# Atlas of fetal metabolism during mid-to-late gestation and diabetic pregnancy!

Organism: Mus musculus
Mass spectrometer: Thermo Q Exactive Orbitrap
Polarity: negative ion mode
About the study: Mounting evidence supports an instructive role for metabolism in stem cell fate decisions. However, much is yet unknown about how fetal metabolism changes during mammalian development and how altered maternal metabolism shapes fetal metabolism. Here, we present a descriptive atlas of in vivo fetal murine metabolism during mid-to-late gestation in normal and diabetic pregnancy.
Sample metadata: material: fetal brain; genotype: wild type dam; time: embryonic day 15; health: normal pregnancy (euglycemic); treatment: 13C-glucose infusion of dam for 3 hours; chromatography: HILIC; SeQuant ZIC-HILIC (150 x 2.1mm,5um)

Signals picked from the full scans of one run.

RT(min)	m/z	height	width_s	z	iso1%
4.26	286.0656	4.3e4	41	-	-
4.26	309.0316	2.4e4	12	-	-
4.26	260.1272	2.0e4	32	-	-
4.26	187.0953	1.9e4	35	-	-
4.26	246.9594	1.8e4	148	-	-
4.31	279.0366	2.1e5	32	-	-
4.31	226.0810	1.6e5	32	1	14
4.31	413.1644	1.3e5	35	-	-
4.31	217.0331	1.2e5	32	-	-
4.31	379.0978	1.1e5	19	-	-
4.31	461.1485	9.1e4	22	-	-
4.31	94.0480	5.7e4	25	-	-
4.31	174.0749	5.5e4	28	-	-
4.31	172.0592	3.2e4	38	-	-
4.31	197.0034	3.2e4	22	-	-
4.31	291.9936	3.1e4	25	-	-
4.31	136.0261	2.3e4	31	-	-
4.37	374.1537	2.0e5	22	1	21
4.37	157.0109	1.2e5	28	-	-
4.37	79.9551	1.0e5	61	-	-
4.37	192.0646	6.1e4	35	-	-
4.37	89.0903	4.7e4	25	-	-
4.37	371.1098	4.1e4	16	-	-
4.37	181.0153	4.1e4	25	-	-
4.37	89.0407	4.0e4	53	-	-
4.37	310.0203	3.1e4	19	-	-
4.37	361.1475	2.8e4	132	-	-
4.37	220.1447	2.6e4	271	-	-
4.37	241.2151	2.6e4	147	-	-
4.42	398.0848	7.8e4	19	-	-
4.42	89.0354	7.7e4	41	-	-
4.42	346.1162	7.3e4	31	-	-
4.42	169.0153	6.9e4	25	-	-
4.42	96.9755	6.9e4	319	-	-
4.42	152.9996	6.9e4	25	-	-
4.42	363.0871	6.8e4	28	-	-
4.42	451.1431	6.1e4	16	-	-
4.42	325.9646	4.7e4	25	-	-
4.42	130.0643	4.3e4	13	-	-
4.42	217.0502	3.1e4	16	-	-
